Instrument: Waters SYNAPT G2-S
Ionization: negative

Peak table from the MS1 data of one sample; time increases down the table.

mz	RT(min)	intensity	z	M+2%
379.819	13.71	2.1e2	-	-
501.859	13.71	1.9e2	-	-
275.905	13.71	1.9e2	-	-
531.754	13.71	1.8e2	-	-
409.818	13.71	1.8e2	-	-
131.897	13.71	1.7e2	-	-
375.876	13.77	8.2e2	-	-
294.829	13.77	7.8e2	-	-
350.856	13.77	7.5e2	-	-
218.868	13.77	7.0e2	-	-
161.926	13.77	6.7e2	-	-
229.874	13.77	6.1e2	-	-
605.754	13.77	6.1e2	-	-
427.857	13.77	6.0e2	-	-
206.973	13.77	5.3e2	-	-
582.775	13.77	4.1e2	-	-
537.766	13.77	3.6e2	-	-
247.893	13.77	3.6e2	-	-
456.789	13.77	3.6e2	-	-
162.933	13.77	3.6e2	-	-
346.841	13.77	3.2e2	-	-
190.873	13.77	3.2e2	-	-
595.701	13.77	2.9e2	-	-
369.859	13.77	2.9e2	-	-
260.863	13.77	2.7e2	-	-
505.803	13.77	2.2e2	-	-
222.845	13.77	2.1e2	-	-
452.811	13.77	2.1e2	-	-
244.879	13.77	2.0e2	-	-
660.723	13.77	1.8e2	-	-
439.887	13.85	5.6e2	-	-
463.766	13.85	4.8e2	-	-
354.836	13.85	3.8e2	-	-
495.737	13.85	3.6e2	-	-
196.913	13.85	3.5e2	-	-
385.870	13.85	3.4e2	-	-
416.844	13.85	3.3e2	-	-
514.786	13.85	2.6e2	-	-
502.792	13.85	2.0e2	-	-
644.740	13.85	1.9e2	-	-
326.802	13.85	1.9e2	-	-
428.795	13.91	7.0e2	-	-
556.815	13.91	5.0e2	-	-
339.827	13.91	4.2e2	-	-
241.896	13.91	3.3e2	-	-
174.878	13.91	2.7e2	-	-
422.806	13.91	2.6e2	-	-
281.852	13.91	2.4e2	-	-
408.814	13.91	2.2e2	-	-
329.871	13.99	8.5e2	-	-
492.804	13.99	8.2e2	-	-
278.853	13.99	7.9e2	-	-
163.941	13.99	7.8e2	-	-
527.814	13.99	3.6e2	-	-
491.809	13.99	2.8e2	-	-
410.783	13.99	2.2e2	-	-
692.786	13.99	2.0e2	-	-
367.863	13.99	1.8e2	-	-
542.780	13.99	1.7e2	-	-
659.710	13.99	1.3e2	-	-
211.908	14.04	7.3e2	-	-
307.890	14.04	5.3e2	-	-
459.828	14.04	4.8e2	-	-
388.802	14.04	4.1e2	-	-
335.889	14.04	3.8e2	-	-
425.817	14.04	3.7e2	-	-
505.832	14.04	2.5e2	-	-
180.911	14.04	2.4e2	-	-
357.870	14.04	2.4e2	-	-
495.845	14.04	2.2e2	-	-
660.716	14.04	1.9e2	-	-
378.920	14.12	4.7e2	-	-
340.864	14.12	2.2e2	-	-
349.851	14.12	2.2e2	-	-
395.864	14.12	1.9e2	-	-
164.927	14.18	4.4e2	-	-
237.927	14.18	2.3e2	-	-
401.835	14.18	1.7e2	-	-
391.825	14.18	1.0e2	-	-
102.949	14.24	3.9e2	-	-
574.756	14.24	3.8e2	-	-
245.895	14.24	3.7e2	-	-
331.860	14.24	3.6e2	-	-
341.864	14.24	1.4e2	-	-
446.907	14.31	3.1e2	-	-
611.777	14.31	1.9e2	-	-
102.942	14.37	1.8e2	-	-
197.893	14.45	1.7e2	-	-
134.061	14.45	1.6e2	-	-
496.777	14.45	1.4e2	-	-
426.794	14.45	1.3e2	-	-
303.849	14.58	1.0e2	-	-
158.893	14.64	2.0e2	-	-
